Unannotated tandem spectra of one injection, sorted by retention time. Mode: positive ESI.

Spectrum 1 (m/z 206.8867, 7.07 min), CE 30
122.9249; 100
198.9343; 3

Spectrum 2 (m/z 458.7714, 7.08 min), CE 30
122.9249; 100
206.8866; 58
290.8466; 6
447.0547; 1

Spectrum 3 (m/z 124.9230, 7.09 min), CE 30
52.7287; 78
66.3207; 100
103.9571; 96

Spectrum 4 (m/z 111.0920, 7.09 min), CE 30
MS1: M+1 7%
70.0654; 22
111.0920; 100

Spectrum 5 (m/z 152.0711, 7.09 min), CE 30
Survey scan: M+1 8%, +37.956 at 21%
108.0810; 1
152.0711; 100

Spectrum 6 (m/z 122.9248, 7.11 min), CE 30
77.1091; 100

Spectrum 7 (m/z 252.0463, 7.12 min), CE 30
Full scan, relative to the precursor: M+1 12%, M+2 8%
85.8637; 94
193.2401; 100

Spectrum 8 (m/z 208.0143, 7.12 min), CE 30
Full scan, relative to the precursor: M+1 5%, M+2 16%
73.0227; 3
114.8809; 4
149.0605; 7
196.9077; 3
208.0144; 100

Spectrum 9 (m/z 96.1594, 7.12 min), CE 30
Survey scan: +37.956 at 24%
79.0546; 30
81.0575; 100

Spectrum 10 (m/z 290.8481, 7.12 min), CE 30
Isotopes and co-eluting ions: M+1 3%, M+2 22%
122.9249; 100
206.8866; 9

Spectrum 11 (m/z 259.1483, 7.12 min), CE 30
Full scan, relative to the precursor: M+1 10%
56.7567; 87
69.0981; 87
166.3562; 90
174.9808; 79
182.2653; 100
217.6187; 89
231.5885; 97

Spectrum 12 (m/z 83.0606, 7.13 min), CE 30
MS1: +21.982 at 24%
56.0499; 3
83.0606; 100

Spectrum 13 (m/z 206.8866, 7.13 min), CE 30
122.9248; 100
165.1147; 2
200.1691; 3

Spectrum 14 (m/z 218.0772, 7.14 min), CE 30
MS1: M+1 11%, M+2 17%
75.1084; 3
84.0811; 6
87.0073; 3
91.9659; 3
95.0499; 4
145.0009; 6
161.0248; 3
162.0273; 4
218.0778; 100

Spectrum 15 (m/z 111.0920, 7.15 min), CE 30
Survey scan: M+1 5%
70.0654; 23
111.0920; 100

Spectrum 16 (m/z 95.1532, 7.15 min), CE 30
53.0391; 100
73.0086; 71
87.0647; 81

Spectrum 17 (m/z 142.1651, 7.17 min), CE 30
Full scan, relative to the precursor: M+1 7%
65.4081; 2
96.1595; 100
142.1663; 3

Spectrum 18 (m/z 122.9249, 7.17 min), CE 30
109.2745; 100

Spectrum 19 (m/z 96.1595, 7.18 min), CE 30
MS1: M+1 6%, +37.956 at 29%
68.0495; 15
79.0545; 21
81.0576; 100

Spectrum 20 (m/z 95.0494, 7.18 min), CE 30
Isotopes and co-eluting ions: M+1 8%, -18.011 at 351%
65.9769; 6
95.0494; 100

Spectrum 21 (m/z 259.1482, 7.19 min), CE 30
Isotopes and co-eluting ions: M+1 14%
50.0648; 70
53.4401; 65
70.1594; 77
79.5543; 76
122.9245; 100
129.6595; 97
184.4271; 88
236.6524; 85

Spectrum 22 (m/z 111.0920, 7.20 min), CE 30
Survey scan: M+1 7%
70.0654; 23
111.0920; 100

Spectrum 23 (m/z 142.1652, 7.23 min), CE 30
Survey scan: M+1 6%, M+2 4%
86.0969; 100
96.0526; 56
106.0478; 31
113.9636; 44

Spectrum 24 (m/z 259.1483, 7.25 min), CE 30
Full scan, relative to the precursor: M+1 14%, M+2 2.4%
83.4537; 83
97.1544; 90
99.1742; 83
109.7886; 88
197.5887; 82
227.8333; 100

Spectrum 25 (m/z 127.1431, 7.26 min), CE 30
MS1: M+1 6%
66.1156; 7
68.1297; 19
127.1431; 100

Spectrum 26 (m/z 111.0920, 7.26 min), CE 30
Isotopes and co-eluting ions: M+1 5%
70.0654; 21
111.0920; 100

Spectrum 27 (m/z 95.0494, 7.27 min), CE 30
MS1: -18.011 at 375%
61.0734; 9
95.0495; 100

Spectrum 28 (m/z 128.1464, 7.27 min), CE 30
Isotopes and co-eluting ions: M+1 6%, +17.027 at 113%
66.1156; 3
67.1189; 4
68.1297; 7
69.1330; 11
128.1467; 100

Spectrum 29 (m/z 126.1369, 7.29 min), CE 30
65.1094; 6
66.1156; 5
67.1235; 19
68.1296; 9
126.1369; 100

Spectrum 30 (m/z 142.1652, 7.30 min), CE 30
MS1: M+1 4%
78.1266; 5
86.0968; 2
96.0528; 2
96.1594; 100
142.1651; 3

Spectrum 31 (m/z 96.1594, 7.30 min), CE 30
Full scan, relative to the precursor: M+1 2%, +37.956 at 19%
62.0890; 100
79.0545; 13
81.0575; 56

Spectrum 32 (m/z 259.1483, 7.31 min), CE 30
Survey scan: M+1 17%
157.0769; 84
201.9510; 100
238.8460; 86

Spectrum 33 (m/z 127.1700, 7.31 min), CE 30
66.1156; 35
68.1297; 100

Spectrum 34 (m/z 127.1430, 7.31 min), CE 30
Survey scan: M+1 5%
127.1149; 1
127.1199; 1
127.1431; 100
127.1652; 1

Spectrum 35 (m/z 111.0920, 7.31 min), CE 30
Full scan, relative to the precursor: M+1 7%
70.0654; 22
111.0920; 100

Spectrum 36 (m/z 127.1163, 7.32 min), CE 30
66.1156; 37
68.1297; 100
127.1138; 3

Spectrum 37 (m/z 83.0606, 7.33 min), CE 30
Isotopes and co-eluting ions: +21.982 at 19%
56.0499; 2
83.0606; 100

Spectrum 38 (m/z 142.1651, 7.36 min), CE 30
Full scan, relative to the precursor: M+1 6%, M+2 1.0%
53.9808; 47
86.0963; 100
96.0525; 80
131.9744; 58
142.1647; 54

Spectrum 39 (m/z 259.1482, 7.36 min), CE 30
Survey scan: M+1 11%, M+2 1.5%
91.2570; 76
102.8201; 83
108.9410; 100
132.3225; 93

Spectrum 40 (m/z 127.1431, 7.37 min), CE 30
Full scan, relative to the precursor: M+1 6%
66.1156; 6
68.1297; 17
127.1431; 100

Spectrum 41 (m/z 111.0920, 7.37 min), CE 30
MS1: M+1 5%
70.0654; 23
111.0920; 100

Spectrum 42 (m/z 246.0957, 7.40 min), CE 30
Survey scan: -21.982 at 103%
228.0842; 3
246.0945; 100

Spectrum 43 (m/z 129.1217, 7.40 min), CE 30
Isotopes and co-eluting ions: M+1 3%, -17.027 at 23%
68.0499; 3
100.0951; 4
112.0951; 100
129.1217; 33

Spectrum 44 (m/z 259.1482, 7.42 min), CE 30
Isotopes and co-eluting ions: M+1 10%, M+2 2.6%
118.9948; 84
126.1283; 100

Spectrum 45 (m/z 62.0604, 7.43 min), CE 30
50.9305; 5
62.0604; 100

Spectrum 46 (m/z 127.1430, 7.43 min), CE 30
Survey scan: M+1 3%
55.0762; 1
66.1158; 6
68.1297; 20
127.1431; 100

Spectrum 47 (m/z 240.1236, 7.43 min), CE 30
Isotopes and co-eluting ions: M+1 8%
60.0284; 1
60.0319; 1
107.0738; 1
240.1237; 100

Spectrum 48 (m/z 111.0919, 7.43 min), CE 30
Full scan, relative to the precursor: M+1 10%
70.0653; 22
111.0919; 100

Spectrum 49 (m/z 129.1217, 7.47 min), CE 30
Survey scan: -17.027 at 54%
61.0670; 3
72.9559; 4
100.0955; 4
112.0950; 100
129.1218; 35

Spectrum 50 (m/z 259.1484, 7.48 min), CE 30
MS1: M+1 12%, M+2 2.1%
57.8913; 28
169.0972; 100
183.9828; 26

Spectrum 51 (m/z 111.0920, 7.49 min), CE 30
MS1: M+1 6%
70.0654; 22
111.0920; 100

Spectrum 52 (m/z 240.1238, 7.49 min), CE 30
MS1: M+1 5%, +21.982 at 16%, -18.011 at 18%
60.0285; 1
209.1391; 1
240.1237; 100

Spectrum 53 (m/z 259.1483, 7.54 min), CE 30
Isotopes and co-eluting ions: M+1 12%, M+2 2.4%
51.3961; 79
53.9656; 100
65.3275; 73
71.4827; 78
77.3812; 89
80.0304; 91

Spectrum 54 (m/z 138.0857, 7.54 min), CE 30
92.0499; 20
94.0654; 100
110.0604; 71

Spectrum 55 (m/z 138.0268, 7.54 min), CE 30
92.0497; 18
94.0654; 100
110.0603; 72
138.0304; 14

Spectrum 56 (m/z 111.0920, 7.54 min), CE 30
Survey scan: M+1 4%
70.0654; 22
111.0920; 100

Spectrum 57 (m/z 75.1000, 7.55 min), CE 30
75.0999; 100
75.1125; 1

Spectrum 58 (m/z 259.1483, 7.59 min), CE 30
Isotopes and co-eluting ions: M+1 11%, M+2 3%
259.0200; 16
259.1057; 80
259.1335; 100
259.1606; 15

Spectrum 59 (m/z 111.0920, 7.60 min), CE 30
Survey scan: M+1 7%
70.0654; 22
111.0920; 100

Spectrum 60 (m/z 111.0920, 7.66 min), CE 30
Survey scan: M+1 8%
70.0654; 22
111.0920; 100

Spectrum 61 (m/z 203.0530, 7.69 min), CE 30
130.0504; 16
153.8736; 4
185.0716; 7
203.0531; 100

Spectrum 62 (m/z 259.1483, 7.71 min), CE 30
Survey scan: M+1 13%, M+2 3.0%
56.4054; 73
168.5723; 99
181.6233; 78
200.9663; 100

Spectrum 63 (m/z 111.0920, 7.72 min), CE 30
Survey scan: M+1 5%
70.0654; 22
111.0920; 100

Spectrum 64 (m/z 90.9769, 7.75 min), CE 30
52.2001; 100
68.7511; 84

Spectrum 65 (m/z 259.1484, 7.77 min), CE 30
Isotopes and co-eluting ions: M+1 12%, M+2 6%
61.0577; 100
202.0683; 95
253.1783; 95

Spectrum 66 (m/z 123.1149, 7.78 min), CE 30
77.1093; 100
123.1149; 34

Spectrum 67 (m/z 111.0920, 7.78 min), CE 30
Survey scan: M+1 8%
70.0654; 22
111.0920; 100

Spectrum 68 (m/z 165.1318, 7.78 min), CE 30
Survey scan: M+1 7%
85.0286; 2
103.0392; 15
105.1105; 4
123.0443; 1
165.1317; 100

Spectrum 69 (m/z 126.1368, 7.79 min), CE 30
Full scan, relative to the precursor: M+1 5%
70.9954; 25
126.1372; 100

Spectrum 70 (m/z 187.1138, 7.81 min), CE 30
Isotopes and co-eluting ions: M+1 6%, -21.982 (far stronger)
84.0444; 1
125.0213; 100
143.0319; 2
187.1136; 37

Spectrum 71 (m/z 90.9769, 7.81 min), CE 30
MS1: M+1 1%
54.1822; 53
62.9823; 100
63.8809; 66

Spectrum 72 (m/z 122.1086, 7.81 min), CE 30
60.9866; 1
76.1030; 100
94.0655; 1
122.1086; 35

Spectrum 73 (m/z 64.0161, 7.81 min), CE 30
50.2861; 94
52.3195; 68
52.9014; 100
53.9737; 77
55.4017; 73
56.8051; 84
58.7849; 82
59.4158; 74
59.6896; 75
59.6929; 92

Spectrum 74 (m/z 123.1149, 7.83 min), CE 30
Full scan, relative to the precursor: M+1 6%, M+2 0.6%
77.1093; 100
123.1149; 33

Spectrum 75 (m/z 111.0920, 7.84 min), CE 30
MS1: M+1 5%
70.0654; 23
111.0920; 100

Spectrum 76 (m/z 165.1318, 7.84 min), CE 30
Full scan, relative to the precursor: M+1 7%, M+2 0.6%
85.0286; 2
103.0393; 15
105.1104; 4
165.1318; 100

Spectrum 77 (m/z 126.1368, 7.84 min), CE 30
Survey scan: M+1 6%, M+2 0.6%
62.0985; 5
80.1312; 100
126.1373; 1

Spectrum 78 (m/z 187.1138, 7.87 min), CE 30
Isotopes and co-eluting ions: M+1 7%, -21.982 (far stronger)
84.0447; 2
88.0218; 1
125.0213; 100
143.0320; 2
187.1137; 37

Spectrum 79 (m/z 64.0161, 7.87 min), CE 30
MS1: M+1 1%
61.1122; 100

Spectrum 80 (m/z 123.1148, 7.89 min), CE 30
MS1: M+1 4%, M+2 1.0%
77.1093; 100
77.1131; 2
123.1149; 35

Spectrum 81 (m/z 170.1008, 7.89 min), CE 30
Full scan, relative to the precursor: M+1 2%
92.0499; 1
125.1164; 1
140.9997; 1
170.1002; 100

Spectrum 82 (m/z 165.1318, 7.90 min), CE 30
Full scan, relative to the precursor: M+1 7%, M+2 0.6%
85.0285; 2
103.0392; 14
105.1105; 4
165.1318; 100

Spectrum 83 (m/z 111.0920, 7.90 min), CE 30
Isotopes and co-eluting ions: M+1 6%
70.0653; 23
111.0919; 100

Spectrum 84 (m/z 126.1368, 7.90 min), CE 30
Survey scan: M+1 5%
52.9756; 45
106.9120; 47
126.1370; 100

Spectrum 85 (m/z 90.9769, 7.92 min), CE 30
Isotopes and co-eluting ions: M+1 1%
65.9566; 84
70.9775; 100
72.6382; 85

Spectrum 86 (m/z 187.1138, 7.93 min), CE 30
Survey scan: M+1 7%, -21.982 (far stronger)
84.0445; 2
88.0219; 1
125.0213; 100
143.0319; 3
187.1136; 32

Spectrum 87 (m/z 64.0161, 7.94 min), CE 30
55.0377; 92
57.6246; 90
59.4240; 100

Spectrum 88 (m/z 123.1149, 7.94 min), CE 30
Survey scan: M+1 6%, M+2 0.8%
77.1093; 100
123.1148; 33

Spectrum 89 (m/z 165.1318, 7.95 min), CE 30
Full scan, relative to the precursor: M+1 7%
85.0286; 2
103.0393; 15
105.1105; 4
165.1318; 100

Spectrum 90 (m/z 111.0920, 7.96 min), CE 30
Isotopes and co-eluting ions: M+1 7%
70.0654; 22
111.0920; 100

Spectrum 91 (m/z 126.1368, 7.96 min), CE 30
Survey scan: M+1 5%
84.9171; 59
126.1370; 100

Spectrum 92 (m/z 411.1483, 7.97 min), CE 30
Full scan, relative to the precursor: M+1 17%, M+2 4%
217.0690; 100
235.0791; 1

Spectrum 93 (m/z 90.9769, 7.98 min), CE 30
60.9760; 89
63.7005; 100

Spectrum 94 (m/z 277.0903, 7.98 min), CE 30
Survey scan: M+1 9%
120.0807; 2
166.0863; 1
185.0429; 1
277.0901; 100

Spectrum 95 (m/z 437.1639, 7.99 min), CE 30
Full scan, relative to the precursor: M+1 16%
275.1116; 2
437.1652; 100

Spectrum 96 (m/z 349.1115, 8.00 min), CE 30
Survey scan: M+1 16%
217.0690; 7
349.1113; 100

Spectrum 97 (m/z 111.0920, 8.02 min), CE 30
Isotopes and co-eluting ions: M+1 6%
70.0653; 22
111.0919; 100

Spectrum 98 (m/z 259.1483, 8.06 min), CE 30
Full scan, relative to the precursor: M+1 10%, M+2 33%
84.0449; 25
106.9452; 11
195.0772; 100

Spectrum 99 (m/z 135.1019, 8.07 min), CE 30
61.0932; 100

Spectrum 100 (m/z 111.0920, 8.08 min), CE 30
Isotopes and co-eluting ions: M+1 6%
70.0654; 22
111.0920; 100

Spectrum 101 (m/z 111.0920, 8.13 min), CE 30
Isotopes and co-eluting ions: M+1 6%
70.0654; 22
111.0919; 100

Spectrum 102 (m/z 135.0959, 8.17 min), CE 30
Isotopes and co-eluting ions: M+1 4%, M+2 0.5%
90.0745; 3
93.0741; 100
117.0854; 2
118.0698; 2
135.0959; 67

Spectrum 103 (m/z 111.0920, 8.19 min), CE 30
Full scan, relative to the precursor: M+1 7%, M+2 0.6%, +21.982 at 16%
70.0653; 21
111.0919; 100

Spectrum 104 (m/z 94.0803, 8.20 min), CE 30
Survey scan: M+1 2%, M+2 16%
62.0622; 6
63.8262; 6
94.0803; 100

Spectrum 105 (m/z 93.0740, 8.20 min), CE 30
53.8338; 5
68.3688; 5
93.0742; 100

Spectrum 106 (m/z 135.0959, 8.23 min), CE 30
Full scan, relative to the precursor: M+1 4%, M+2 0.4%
90.0744; 4
93.0741; 100
117.0858; 3
135.0960; 73

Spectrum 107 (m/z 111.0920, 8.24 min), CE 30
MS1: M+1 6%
70.0653; 22
111.0920; 100

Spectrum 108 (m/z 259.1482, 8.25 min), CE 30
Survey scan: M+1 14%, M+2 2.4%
68.1006; 52
98.0965; 100
102.0552; 56
190.8383; 47
214.1077; 59
249.0005; 47

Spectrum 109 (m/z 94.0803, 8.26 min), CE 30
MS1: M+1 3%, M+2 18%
52.1001; 28
64.1830; 25
94.0802; 100

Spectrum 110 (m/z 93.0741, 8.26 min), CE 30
57.4759; 72
60.8396; 65
69.3560; 65
93.0744; 100

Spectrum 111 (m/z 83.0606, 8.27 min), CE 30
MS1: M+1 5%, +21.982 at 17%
56.0499; 2
83.0606; 100

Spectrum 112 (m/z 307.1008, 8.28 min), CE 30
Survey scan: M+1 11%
307.1007; 100
307.1812; 1

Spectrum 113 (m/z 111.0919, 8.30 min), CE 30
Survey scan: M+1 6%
70.0653; 21
111.0919; 100

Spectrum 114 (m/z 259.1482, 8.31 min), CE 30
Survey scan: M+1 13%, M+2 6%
98.0965; 100
127.0390; 55
195.2010; 62
196.1035; 57
222.0803; 57

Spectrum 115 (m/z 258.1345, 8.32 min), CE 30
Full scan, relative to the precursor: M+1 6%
72.0809; 1
84.0446; 1
258.1345; 100

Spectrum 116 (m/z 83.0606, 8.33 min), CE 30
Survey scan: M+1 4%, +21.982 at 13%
56.0499; 13
83.0605; 100

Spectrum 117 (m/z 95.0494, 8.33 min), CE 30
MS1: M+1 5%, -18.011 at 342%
53.0391; 7
95.0494; 100

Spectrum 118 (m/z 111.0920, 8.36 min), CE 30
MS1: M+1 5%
70.0653; 22
111.0920; 100

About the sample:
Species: Homo sapiens
Instrument: Thermo Q Exactive Plus Orbitrap
Time: time point 14
Material: jejunum lumen supernatant
Method: HILIC, positive mode
This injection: factor: Time point 14
Dataset: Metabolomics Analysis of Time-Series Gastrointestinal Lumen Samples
